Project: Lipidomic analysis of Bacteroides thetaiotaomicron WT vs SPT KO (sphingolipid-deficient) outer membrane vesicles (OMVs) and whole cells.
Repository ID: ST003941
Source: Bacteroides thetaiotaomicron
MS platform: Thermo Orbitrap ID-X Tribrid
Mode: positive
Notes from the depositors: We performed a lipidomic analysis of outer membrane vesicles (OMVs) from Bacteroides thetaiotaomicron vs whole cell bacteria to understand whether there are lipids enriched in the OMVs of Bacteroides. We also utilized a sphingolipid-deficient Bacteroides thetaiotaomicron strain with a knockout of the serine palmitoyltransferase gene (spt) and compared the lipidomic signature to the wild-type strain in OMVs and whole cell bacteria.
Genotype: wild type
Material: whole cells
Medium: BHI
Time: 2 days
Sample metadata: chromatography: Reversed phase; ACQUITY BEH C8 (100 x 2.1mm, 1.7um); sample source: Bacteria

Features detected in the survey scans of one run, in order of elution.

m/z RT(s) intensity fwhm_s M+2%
326.269 504 1.4e5 2 -
736.399 504 1.3e5 3 -
677.478 504 1.1e5 3 -
564.535 504 1.0e5 6 -
256.906 504 1.0e5 9 -
324.893 504 1.0e5 9 -
742.416 504 9.5e4 3 -
688.444 504 9.0e4 3 -
358.891 504 8.4e4 10 -
750.414 504 8.3e4 3 -
756.431 504 7.4e4 3 -
745.466 504 6.9e4 3 -
662.516 505 2.2e5 3 -
400.879 505 1.3e5 9 -
606.543 505 1.2e5 2 -
626.547 505 7.4e4 3 -
584.562 505 7.0e4 3 -
302.938 505 7.0e4 8 -
573.449 505 7.6e4 5 -
288.922 505 7.3e4 8 -
296.921 506 1.5e5 9 -
454.851 506 7.6e4 8 -
1073.893 506 3.0e5 3 24
455.313 506 1.8e5 7 -
505.423 506 1.8e5 3 -
386.864 506 1.0e5 9 -
468.867 506 9.2e4 8 -
454.867 506 9.1e4 7 -
979.758 506 8.3e4 2 -
318.876 506 7.9e4 10 -
338.909 506 1.2e5 9 -
214.918 506 1.1e5 14 -
577.423 506 1.1e5 2 -
364.908 506 7.4e4 7 -
482.883 506 6.5e4 8 -
604.528 507 2.9e5 5 -
452.870 507 1.1e5 7 -
712.489 507 2.2e5 2 -
950.371 507 7.6e4 2 -
576.533 507 4.3e5 2 -
820.412 507 3.1e5 2 -
801.432 507 1.8e5 7 -
914.399 507 1.8e5 6 -
787.450 507 1.7e5 2 -
789.929 507 1.6e5 4 -
790.459 507 1.5e5 7 -
928.415 507 1.2e5 2 -
853.432 507 1.2e5 3 -
575.341 507 1.0e5 5 -
964.385 507 1.0e5 2 -
675.528 507 9.3e4 2 -
1416.437 508 4.9e5 3 -
798.457 508 4.9e5 5 -
1421.951 508 3.9e5 4 -
1069.203 508 3.9e5 4 -
1400.470 508 3.9e5 3 -
1418.944 508 3.2e5 2 -
753.457 508 2.2e5 5 -
1436.933 508 2.1e5 3 -
791.951 508 1.7e5 4 -
784.944 508 1.6e5 5 -
1410.951 508 1.6e5 3 -
757.456 508 1.6e5 3 -
1420.449 508 1.4e5 3 -
1121.182 508 1.3e5 4 -
775.491 508 1.3e5 4 -
642.473 508 1.1e5 3 -
775.943 508 1.0e5 3 -
1139.669 508 1.0e5 5 -
1245.993 508 4.1e5 2 33
1390.482 508 3.9e5 3 -
736.560 508 3.8e5 3 -
679.543 508 3.5e5 2 -
1383.977 508 2.8e5 2 -
1084.180 508 2.7e5 2 -
1317.030 508 2.6e5 3 -
1433.922 508 2.5e5 2 -
1155.471 508 2.3e5 2 -
1100.691 508 2.1e5 3 -
653.547 508 2.0e5 4 -
1118.175 508 1.7e5 2 -
1098.189 508 1.7e5 3 -
1476.911 508 1.6e5 2 -
1402.283 508 1.5e5 2 -
677.508 508 1.5e5 3 -
1061.219 508 1.3e5 3 -
447.347 508 1.3e5 4 -
861.431 508 1.2e5 5 -
297.242 508 8.8e4 7 -
1050.229 509 4.8e5 3 -
1383.644 509 4.1e5 2 -
1408.453 509 4.0e5 3 -
716.956 509 3.9e5 3 -
1381.973 509 3.5e5 2 -
1065.207 509 3.3e5 1 -
1389.299 509 3.3e5 2 -
1381.303 509 2.5e5 1 -
1370.011 509 2.5e5 2 -
557.497 509 2.4e5 7 -
1028.247 509 2.2e5 2 -
1175.124 509 2.0e5 1 -
1415.612 509 1.8e5 1 -
1087.191 509 1.7e5 3 -
1103.699 509 1.6e5 3 -
760.465 509 1.4e5 4 -
1029.723 509 1.4e5 4 -
339.002 509 1.3e5 2 -
1455.415 509 1.3e5 3 -
1385.069 509 1.2e5 2 -
1449.930 509 1.1e5 3 -
1182.451 509 1.1e5 2 -
1403.620 509 1.1e5 2 -
802.431 509 1.0e5 5 -
1377.485 509 3.2e5 2 -
750.448 509 3.1e5 3 -
1419.947 509 2.0e5 3 -
1396.630 509 1.8e5 2 -
1347.041 509 1.8e5 2 -
1384.314 509 1.8e5 2 -
1448.428 509 1.6e5 3 -
1401.474 509 1.5e5 3 -
377.704 509 1.4e5 5 -
1427.934 509 1.4e5 2 -
1413.429 509 1.3e5 2 -
1363.972 509 1.1e5 2 -
1396.295 509 3.4e5 2 -
521.456 509 2.2e5 7 -
799.461 509 2.2e5 5 -
691.524 509 1.8e5 2 -
1458.926 509 1.8e5 3 -
1437.435 509 1.7e5 3 -
1100.189 509 1.7e5 3 -
1085.183 509 1.2e5 3 -
775.441 509 1.1e5 3 -
582.546 510 4.1e5 3 -
1226.949 510 2.5e5 4 -
727.460 510 2.4e5 4 -
779.449 510 2.1e5 6 -
847.415 510 1.9e5 6 -
1262.061 510 1.9e5 2 -
757.957 510 1.8e5 3 -
768.433 510 1.7e5 4 -
1065.709 510 1.7e5 3 -
539.467 510 1.1e5 2 -
971.702 510 1.0e5 5 -
1412.033 510 8.3e4 3 -
860.428 510 2.8e5 5 -
1417.943 510 2.2e5 3 -
604.528 510 1.8e5 2 -
753.958 510 1.8e5 5 -
866.445 510 1.5e5 7 -
791.450 510 1.0e5 2 -
642.614 510 9.8e4 1 -
1248.931 510 9.5e4 4 -
1118.988 510 7.8e4 2 -
582.509 511 2.8e5 3 -
928.415 511 1.1e5 3 -
950.370 511 9.1e4 3 -
863.403 511 8.1e4 2 -
1087.909 511 4.5e5 5 26
852.429 511 2.9e5 7 -
1102.993 511 2.2e5 2 32
888.400 511 1.5e5 5 -
786.447 511 1.2e5 7 -
756.515 511 1.0e5 2 -
1130.987 511 1.0e5 2 -
956.388 511 8.2e4 4 -
902.416 511 8.1e4 5 -
752.431 511 7.9e4 2 -
774.413 511 7.5e4 4 -
567.421 511 6.8e4 7 -
459.694 511 6.6e4 2 -
920.416 511 9.0e4 6 -
982.692 511 7.2e4 2 -
1204.967 512 2.7e5 4 30
961.212 512 1.7e5 3 -
650.937 512 1.6e5 4 -
963.806 512 1.2e5 5 -
1000.678 512 6.6e4 2 -
1242.915 512 1.4e5 3 -
972.204 512 8.3e4 4 -
268.977 512 6.9e4 3 -
621.961 513 4.1e5 3 -
1091.883 513 3.2e5 4 28
617.437 513 2.6e5 4 -
748.549 513 1.6e5 2 -
741.378 513 1.2e5 3 -
747.395 513 1.1e5 5 -
634.427 513 1.0e5 4 -
761.411 513 9.8e4 4 -
715.378 513 9.5e4 3 -
572.525 513 6.7e4 3 -
625.435 513 4.6e5 4 13
693.423 513 3.0e5 3 -
558.509 513 2.0e5 4 -
1076.842 513 1.6e5 3 -
783.366 513 1.4e5 3 -
885.191 513 1.3e5 3 -
755.393 513 1.1e5 3 -
686.568 513 1.1e5 3 -
